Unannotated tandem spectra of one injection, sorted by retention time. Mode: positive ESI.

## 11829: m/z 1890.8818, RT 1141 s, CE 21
192.837  85
319.491  93
620.614  90
691.999  92
727.908  100
736.378  93
934.401  90
1005.729  91
1022.367  84
1056.923  96

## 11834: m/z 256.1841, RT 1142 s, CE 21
88.076  1
125.107  1
157.079  1
194.009  4
256.184  100

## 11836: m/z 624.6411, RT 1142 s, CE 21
88.112  100
221.085  7
282.281  7
295.102  7
299.806  7
344.750  7
513.253  11
537.536  13
565.566  25
624.637  43

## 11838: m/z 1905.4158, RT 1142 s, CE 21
217.075  67
259.840  80
356.499  72
361.913  74
489.314  74
513.489  100
1197.158  83
1592.261  75
1769.422  83

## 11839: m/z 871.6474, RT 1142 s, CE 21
101.869  12
108.056  11
209.201  100
593.244  12
799.229  11
835.122  13
862.719  13

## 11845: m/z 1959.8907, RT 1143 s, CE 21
187.188  93
193.856  79
298.899  85
342.142  91
347.118  88
425.604  89
773.093  86
987.023  89
1496.810  100

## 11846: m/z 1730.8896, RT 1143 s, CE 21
353.030  83
639.627  90
1416.203  100

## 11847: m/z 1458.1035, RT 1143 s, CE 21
365.101  89
548.087  82
862.372  100
1044.861  97
1436.719  83

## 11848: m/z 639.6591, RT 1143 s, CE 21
102.128  100
103.131  18
190.219  17
222.821  17
359.251  24
466.195  20
599.208  18
639.661  36

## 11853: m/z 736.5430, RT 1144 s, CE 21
173.216  4
190.798  3
286.147  4
495.266  7
551.329  10
592.535  3
607.388  11
652.974  3
663.454  13
736.542  100

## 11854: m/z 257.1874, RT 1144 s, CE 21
91.991  1
178.231  1
195.013  3
212.019  1
255.106  1
257.188  100

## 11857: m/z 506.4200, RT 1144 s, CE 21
102.128  100
106.059  60
140.069  60
146.878  63
149.947  59

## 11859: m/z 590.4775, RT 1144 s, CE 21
102.128  100
186.999  13
413.213  12
480.528  12

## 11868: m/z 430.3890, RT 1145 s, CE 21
60.081  14
64.977  10
101.062  6
158.964  100
387.039  7
430.388  12

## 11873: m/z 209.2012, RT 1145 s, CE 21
149.023  3
167.033  1
209.201  100

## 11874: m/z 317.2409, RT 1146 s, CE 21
66.088  10
102.128  100
127.839  11
204.122  8
223.094  8

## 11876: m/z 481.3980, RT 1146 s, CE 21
133.086  6
202.090  9
283.175  19
318.792  17
319.801  8
363.790  100
381.801  47
422.807  10
422.839  80
440.849  14

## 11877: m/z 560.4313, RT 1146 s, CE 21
92.974  61
92.979  57
112.877  59
170.154  100
239.907  62
250.886  62
264.918  67
303.754  70

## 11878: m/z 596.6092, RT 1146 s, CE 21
359.822  56
537.535  100
574.149  47
596.601  60

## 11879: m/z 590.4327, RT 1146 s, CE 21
93.987  12
102.128  100
186.120  13
198.801  12
199.813  12
210.255  12
283.336  12
351.762  12
381.011  13
590.434  31

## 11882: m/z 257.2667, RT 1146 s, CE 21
57.919  1
63.953  1
77.965  1
194.228  1
195.013  3
196.006  1
213.266  1
257.267  100

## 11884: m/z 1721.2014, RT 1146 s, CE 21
815.603  57
960.059  67
1668.440  100

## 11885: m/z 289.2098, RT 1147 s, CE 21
57.867  11
88.112  100
92.041  9
121.395  10
132.800  10
185.639  11
215.463  10

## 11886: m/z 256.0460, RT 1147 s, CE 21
88.076  10
125.107  11
194.009  65
256.046  100

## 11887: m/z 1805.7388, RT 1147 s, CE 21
166.702  78
175.946  73
198.981  79
325.336  71
355.632  84
450.204  81
651.521  75
781.191  83
1504.835  84
1716.093  100

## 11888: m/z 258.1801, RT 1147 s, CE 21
54.978  3
73.993  3
77.993  3
99.956  3
100.994  3
101.887  3
196.004  8
218.101  3
258.179  100

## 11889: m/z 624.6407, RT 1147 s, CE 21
88.112  100
120.996  21
168.200  22
228.743  24
449.328  21
513.256  42
566.568  23
569.319  44

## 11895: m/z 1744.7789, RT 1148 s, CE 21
220.440  95
230.914  81
380.986  80
407.371  80
544.295  83
741.205  100
943.520  98
963.497  98
1412.640  86
1529.442  96

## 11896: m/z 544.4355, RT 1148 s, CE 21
102.128  53
159.912  58
227.083  100
268.144  60
274.307  47
328.215  51

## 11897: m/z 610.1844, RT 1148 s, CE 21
99.126  15
102.128  13
108.054  11
184.977  12
277.335  11
299.305  11
355.070  77
371.147  11
537.536  13
610.183  100

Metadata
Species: Homo sapiens; human cytomegalovirus
MS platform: Thermo Orbitrap Exploris 240
Preparation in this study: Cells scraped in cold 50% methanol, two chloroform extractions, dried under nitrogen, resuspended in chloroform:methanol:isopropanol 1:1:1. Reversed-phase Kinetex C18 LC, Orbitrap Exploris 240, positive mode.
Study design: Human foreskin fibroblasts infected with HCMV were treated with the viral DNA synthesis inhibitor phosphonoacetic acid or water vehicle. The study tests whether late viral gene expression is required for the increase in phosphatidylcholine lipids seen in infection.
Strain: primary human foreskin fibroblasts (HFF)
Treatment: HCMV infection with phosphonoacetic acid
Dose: 100 ug/mL
Material: cultured primary fibroblast cells
Method: positive mode, reversed phase C18
Time: 72 hours post infection
Title: Measuring PC lipids in HCMV infected fibroblasts treated with phosphonoacetic acid (PAA).
